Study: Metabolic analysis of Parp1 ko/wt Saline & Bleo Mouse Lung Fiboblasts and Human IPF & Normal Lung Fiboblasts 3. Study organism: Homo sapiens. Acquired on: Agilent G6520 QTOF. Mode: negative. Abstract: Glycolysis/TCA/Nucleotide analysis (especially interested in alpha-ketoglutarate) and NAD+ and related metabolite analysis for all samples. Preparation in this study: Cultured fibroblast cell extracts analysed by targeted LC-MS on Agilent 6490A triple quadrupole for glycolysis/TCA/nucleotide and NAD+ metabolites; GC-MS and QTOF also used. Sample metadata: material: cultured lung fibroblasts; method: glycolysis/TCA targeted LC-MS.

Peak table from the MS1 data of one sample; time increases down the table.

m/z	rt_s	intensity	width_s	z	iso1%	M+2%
236.861	1121	9.8e2	13	-	-	-
338.987	1121	7.9e2	8	-	-	-
662.157	1122	1.6e3	14	-	-	-
176.044	1122	1.1e3	21	-	-	-
285.102	1122	9.4e2	7	-	-	-
299.003	1122	8.1e2	24	-	-	-
206.869	1122	8.0e2	30	-	-	-
309.955	1123	1.8e3	12	-	-	-
170.904	1123	9.9e2	19	-	-	-
188.901	1123	8.6e2	41	-	-	-
344.034	1124	9.3e2	8	-	-	-
194.942	1125	1.0e3	7	-	-	-
742.066	1127	8.0e2	17	-	-	-
241.216	1128	1.3e3	165	-	-	-
188.904	1129	9.3e2	15	-	-	-
270.936	1130	1.3e3	10	-	-	-
302.907	1132	3.3e3	18	-	-	-
87.008	1132	2.4e3	16	-	-	-
369.587	1132	1.1e3	17	2	35	-
206.866	1132	8.6e2	24	-	-	-
116.025	1133	2.3e3	14	-	-	-
304.907	1133	1.6e3	13	-	-	-
402.992	1133	1.2e3	14	-	-	-
778.141	1133	9.9e2	14	-	-	-
288.927	1133	9.8e2	9	-	-	-
187.097	1133	8.0e2	14	-	-	-
133.006	1133	7.8e2	21	-	-	-
616.981	1134	1.8e3	16	1	27	-
304.904	1134	1.7e3	12	-	-	-
420.998	1134	1.5e3	12	-	-	-
213.002	1134	1.2e3	9	-	-	-
273.003	1134	9.0e2	10	-	-	-
234.993	1134	7.9e2	8	-	-	-
740.185	1135	2.0e3	13	1	35	25
147.030	1135	1.9e3	19	-	-	-
294.991	1135	1.3e3	14	-	-	-
654.935	1135	1.2e3	15	-	-	-
250.966	1135	1.1e3	9	-	-	-
266.933	1135	1.1e3	12	-	-	-
378.834	1135	8.7e2	16	-	-	-
264.949	1136	9.8e2	7	-	-	-
85.029	1137	3.0e3	17	-	-	-
184.984	1137	1.0e3	10	-	-	-
230.913	1138	1.4e3	118	-	-	-
968.005	1142	9.8e2	12	-	-	-
171.137	1142	8.2e2	5	-	-	-
121.032	1142	8.1e2	10	-	-	-
248.879	1143	1.1e3	15	-	-	-
284.846	1143	1.1e3	8	-	-	-
194.945	1144	7.7e2	8	-	-	-
270.879	1146	1.2e3	9	-	-	-
984.009	1146	1.1e3	22	-	-	-
234.923	1147	7.6e2	9	-	-	-
133.009	1147	7.6e2	11	-	-	-
116.969	1149	1.5e3	84	-	-	-
651.091	1150	1.0e3	13	-	-	-
274.051	1151	1.0e3	57	-	-	-
330.899	1151	8.9e2	10	-	-	-
193.052	1153	1.2e3	62	-	-	-
856.979	1154	1.0e3	74	-	-	-
325.025	1155	1.3e3	7	-	-	-
156.943	1156	9.5e2	36	-	-	-
230.850	1156	8.4e2	14	-	-	-
121.030	1158	8.9e2	7	-	-	-
281.251	1159	8.4e2	12	-	-	-
261.057	1160	1.4e3	23	-	-	-
270.874	1160	1.3e3	21	-	-	-
188.903	1161	1.1e3	8	-	-	-
755.983	1162	1.3e3	360	-	-	-
270.933	1163	1.7e3	39	-	-	-
134.931	1164	8.6e2	22	-	-	-
1007.994	1165	8.9e2	18	-	-	-
121.032	1166	7.9e2	7	-	-	-
292.892	1167	9.9e2	18	-	-	-
190.897	1167	8.4e2	33	-	-	-
212.912	1168	9.1e2	15	-	-	-
230.914	1169	1.2e3	45	-	-	-
194.941	1169	1.0e3	35	-	-	-
234.918	1169	8.8e2	27	-	-	-
347.038	1170	1.0e3	7	-	-	-
339.027	1171	1.1e3	22	-	-	-
171.102	1171	1.0e3	60	-	-	-
346.056	1171	1.0e3	10	-	-	-
499.952	1171	7.6e2	12	-	-	-
448.003	1172	1.2e3	13	-	-	-
441.039	1173	1.7e3	16	-	-	-
171.136	1173	1.1e3	65	-	-	-
402.993	1173	8.2e2	24	-	-	-
152.940	1174	1.1e3	8	-	-	-
1005.969	1174	9.1e2	38	-	-	-
539.906	1174	9.1e2	15	-	-	-
286.837	1174	7.9e2	29	-	-	-
537.908	1175	1.3e3	14	-	-	-
427.022	1176	3.0e3	12	-	-	-
227.199	1177	8.5e2	13	-	-	-
344.808	1177	8.0e2	14	-	-	-
270.878	1178	1.4e3	22	-	-	-
208.070	1178	8.7e2	47	-	-	-
259.019	1179	9.0e2	26	-	-	-
234.924	1180	9.5e2	20	-	-	-
281.247	1181	9.9e2	55	-	-	-
347.039	1181	9.8e2	6	-	-	-
286.836	1181	8.2e2	5	-	-	-
250.981	1181	7.8e2	21	-	-	-
285.100	1185	1.3e3	35	-	-	-
248.044	1185	1.1e3	51	-	-	-
220.886	1185	8.8e2	83	-	-	-
233.923	1186	1.1e3	26	-	-	-
176.045	1186	1.1e3	71	-	-	-
856.980	1186	8.3e2	51	-	-	-
192.956	1188	2.5e3	156	-	-	-
227.201	1188	1.0e3	23	-	-	-
236.860	1188	9.2e2	61	-	-	-
188.902	1189	1.3e3	128	-	-	-
306.852	1189	1.0e3	39	-	-	-
170.906	1189	1.0e3	30	-	-	-
345.086	1189	8.5e2	63	-	-	-
270.875	1190	1.2e3	13	-	-	-
691.981	1190	1.1e3	6	-	-	-
284.845	1191	1.5e3	61	-	-	-
132.937	1192	3.0e3	232	-	-	-
248.880	1192	1.6e3	61	-	-	-
984.004	1192	1.5e3	85	-	-	-
487.284	1192	1.2e3	82	-	-	-
330.900	1192	9.2e2	52	-	-	-
292.894	1192	9.1e2	10	-	-	-
225.002	1193	7.9e2	7	-	-	-
156.945	1194	9.4e2	15	-	-	-
364.888	1195	7.6e2	28	-	-	-
94.980	1196	1.7e3	172	-	-	-
150.943	1196	8.1e2	31	-	-	-
248.043	1200	1.2e3	9	-	-	-
274.050	1200	1.2e3	8	-	-	-
286.837	1200	8.5e2	16	-	-	-
310.894	1200	7.6e2	12	-	-	-
470.256	1201	9.1e2	67	1	38	-
306.854	1202	9.6e2	10	-	-	-
327.014	1203	1.1e3	22	-	-	-
121.030	1203	9.5e2	21	-	-	-
190.896	1204	9.5e2	12	-	-	-
234.920	1204	9.1e2	12	-	-	-
259.023	1204	8.6e2	13	-	-	-
500.019	1205	1.6e3	13	-	-	-
306.849	1205	9.7e2	9	-	-	-
284.842	1205	9.0e2	16	-	-	-
360.969	1205	9.0e2	11	-	-	-
206.866	1205	7.8e2	13	-	-	-
230.527	1206	1.1e3	12	-	-	-
263.046	1206	7.7e2	17	-	-	-
462.064	1207	2.1e3	13	-	-	-
230.530	1207	1.2e3	11	-	-	-
306.853	1209	9.9e2	6	-	-	-
310.899	1209	9.0e2	4	-	-	-
110.898	1210	1.1e3	44	-	-	-
284.264	1210	8.3e2	5	-	-	-
250.978	1210	8.0e2	28	-	-	-
170.909	1212	1.0e3	5	-	-	-
171.100	1212	9.4e2	9	-	-	-
171.102	1213	9.6e2	30	-	-	-
270.876	1214	1.4e3	25	-	-	-
116.927	1214	8.4e2	22	-	-	-
256.234	1215	1.5e3	12	-	-	-
116.969	1215	1.4e3	133	-	-	-
338.988	1216	1.5e3	10	-	-	-
236.861	1217	8.9e2	20	-	-	-
261.056	1220	1.8e3	116	-	-	-
256.236	1221	1.6e3	24	-	-	-
171.137	1223	9.9e2	12	-	-	-
212.909	1223	9.3e2	10	-	-	-
168.912	1224	1.6e3	97	-	-	-
248.881	1224	1.5e3	48	-	-	-
114.925	1224	1.3e3	9	-	-	-
442.016	1224	1.1e3	14	-	-	-
152.936	1224	1.1e3	10	-	-	-
193.055	1224	9.0e2	13	-	-	-
470.255	1225	9.2e2	35	-	-	-
112.896	1225	8.0e2	90	-	-	-
192.902	1226	1.7e3	201	-	-	-
94.924	1227	7.9e2	21	-	-	-
248.044	1228	1.4e3	36	-	-	-
285.100	1228	1.2e3	30	-	-	-
135.029	1228	7.8e2	14	-	-	-
236.863	1229	8.8e2	17	-	-	-
364.888	1229	8.5e2	25	-	-	-
134.931	1230	8.8e2	12	-	-	-
258.919	1230	7.9e2	23	-	-	-
382.547	1231	1.3e3	23	-	-	-
1080.009	1231	9.0e2	39	-	-	-
339.029	1232	1.1e3	5	-	-	-
325.018	1233	2.2e3	126	-	-	-
246.889	1234	2.4e3	303	-	-	-
248.884	1234	1.3e3	7	-	-	-
170.907	1234	1.0e3	32	-	-	-
206.868	1234	9.3e2	82	-	-	-
766.105	1235	8.4e2	20	-	-	-
208.071	1235	8.0e2	21	-	-	-
299.008	1236	8.9e2	22	-	-	-
227.201	1237	8.1e2	105	-	-	-
230.913	1238	1.2e3	68	-	-	-
306.852	1238	9.7e2	30	-	-	-
